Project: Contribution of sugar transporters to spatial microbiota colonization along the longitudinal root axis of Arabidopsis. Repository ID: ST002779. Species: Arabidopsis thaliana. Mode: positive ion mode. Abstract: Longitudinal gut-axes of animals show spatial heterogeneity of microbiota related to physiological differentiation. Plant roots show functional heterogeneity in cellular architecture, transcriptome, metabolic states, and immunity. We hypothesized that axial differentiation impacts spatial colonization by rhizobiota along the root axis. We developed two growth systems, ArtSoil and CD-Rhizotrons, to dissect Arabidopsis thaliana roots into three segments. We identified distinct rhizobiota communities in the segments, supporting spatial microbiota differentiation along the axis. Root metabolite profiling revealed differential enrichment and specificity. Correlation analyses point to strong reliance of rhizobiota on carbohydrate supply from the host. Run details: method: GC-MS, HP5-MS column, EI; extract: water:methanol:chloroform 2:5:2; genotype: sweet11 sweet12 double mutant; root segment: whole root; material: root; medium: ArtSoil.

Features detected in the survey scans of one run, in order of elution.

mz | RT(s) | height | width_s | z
174.0 | 597 | 3.5e3 | 2 | -
242.0 | 597 | 2.6e3 | 2 | -
228.0 | 598 | 1.9e3 | 2 | -
96.0 | 598 | 1.8e3 | 3 | -
141.0 | 598 | 2.0e3 | 1 | -
128.0 | 598 | 2.3e3 | 2 | -
181.1 | 599 | 3.0e3 | 2 | -
337.1 | 599 | 3.5e3 | 2 | 1
156.0 | 599 | 2.5e3 | 2 | -
238.0 | 599 | 1.8e3 | 2 | -
283.1 | 599 | 7.3e3 | 2 | 1
153.0 | 599 | 2.2e3 | 2 | -
339.0 | 599 | 1.9e3 | 2 | -
159.0 | 599 | 1.6e3 | 2 | -
267.0 | 600 | 1.1e4 | 2 | 1
355.1 | 600 | 1.0e4 | 1 | -
149.0 | 600 | 8.0e3 | 2 | 1
261.1 | 600 | 7.7e3 | 2 | 1
158.0 | 600 | 4.8e3 | 2 | -
356.1 | 600 | 4.2e3 | 1 | -
133.0 | 600 | 4.0e3 | 2 | -
357.0 | 600 | 2.7e3 | 2 | 1
204.0 | 600 | 2.3e3 | 1 | -
205.0 | 600 | 2.3e3 | 2 | -
233.1 | 600 | 2.2e3 | 2 | 1
203.0 | 600 | 1.7e3 | 2 | -
264.9 | 600 | 1.5e3 | 1 | -
443.2 | 600 | 6.3e3 | 1 | 1
191.0 | 600 | 4.1e3 | 2 | -
97.0 | 600 | 2.3e3 | 3 | -
116.0 | 600 | 2.1e3 | 2 | -
186.0 | 600 | 1.7e3 | 2 | -
239.1 | 600 | 4.9e3 | 1 | 1
254.1 | 600 | 3.9e3 | 1 | -
146.0 | 600 | 3.3e3 | 3 | -
72.1 | 602 | 9.1e3 | 2 | -
143.0 | 602 | 4.9e3 | 2 | -
128.1 | 602 | 4.8e3 | 2 | -
103.0 | 602 | 3.5e3 | 2 | -
145.1 | 602 | 1.2e4 | 2 | -
114.1 | 602 | 6.9e3 | 2 | -
111.1 | 602 | 4.9e3 | 2 | -
219.1 | 602 | 2.0e3 | 2 | -
71.0 | 602 | 1.9e3 | 3 | -
95.0 | 602 | 1.8e3 | 2 | -
185.0 | 602 | 1.5e3 | 3 | -
303.1 | 602 | 2.0e3 | 2 | -
213.0 | 603 | 1.9e3 | 2 | -
243.0 | 603 | 1.7e3 | 2 | -
139.0 | 603 | 2.5e3 | 2 | -
181.1 | 603 | 2.5e3 | 2 | -
224.0 | 604 | 1.7e3 | 2 | 1
337.1 | 604 | 1.6e3 | 2 | -
156.1 | 604 | 1.6e3 | 2 | -
102.0 | 604 | 2.3e3 | 2 | -
283.1 | 604 | 1.8e3 | 2 | -
275.1 | 604 | 1.5e3 | 2 | -
220.1 | 604 | 1.2e4 | 1 | 1
154.1 | 604 | 2.7e3 | 2 | -
129.1 | 605 | 6.3e3 | 2 | -
141.0 | 605 | 3.7e3 | 2 | -
159.1 | 605 | 3.0e3 | 2 | -
125.0 | 605 | 1.7e3 | 2 | -
83.0 | 605 | 1.9e3 | 2 | -
256.0 | 607 | 1.8e3 | 1 | -
97.0 | 608 | 2.1e3 | 2 | -
143.1 | 608 | 3.3e3 | 1 | -
141.0 | 608 | 1.7e3 | 2 | -
229.0 | 609 | 2.4e3 | 2 | -
219.0 | 609 | 1.6e3 | 2 | -
114.1 | 610 | 5.6e3 | 2 | -
128.0 | 611 | 1.5e3 | 2 | -
281.0 | 612 | 1.7e3 | 4 | -
299.0 | 612 | 1.6e3 | 2 | -
140.0 | 612 | 1.7e3 | 2 | -
129.0 | 613 | 2.4e3 | 2 | -
146.0 | 613 | 2.1e3 | 2 | -
118.0 | 613 | 1.9e3 | 2 | -
234.1 | 613 | 1.7e3 | 2 | -
100.0 | 613 | 1.7e3 | 3 | -
70.0 | 613 | 1.6e3 | 3 | -
185.1 | 613 | 1.5e3 | 2 | -
130.0 | 613 | 1.3e4 | 2 | -
117.0 | 613 | 7.8e3 | 2 | -
116.1 | 613 | 7.1e3 | 2 | -
245.0 | 613 | 3.7e3 | 2 | 1
202.0 | 613 | 1.8e3 | 1 | -
125.0 | 614 | 2.5e3 | 2 | -
102.0 | 614 | 4.8e3 | 2 | -
214.0 | 614 | 1.6e3 | 2 | -
228.0 | 616 | 3.4e3 | 2 | 1
174.0 | 617 | 1.8e3 | 1 | 1
129.1 | 619 | 2.1e3 | 2 | -
257.0 | 619 | 1.5e3 | 2 | -
185.1 | 620 | 2.1e3 | 2 | -
142.0 | 622 | 1.6e3 | 2 | -
129.0 | 623 | 2.8e3 | 2 | -
70.0 | 623 | 2.7e3 | 2 | -
185.1 | 623 | 1.6e3 | 2 | -
201.0 | 624 | 2.3e3 | 1 | -
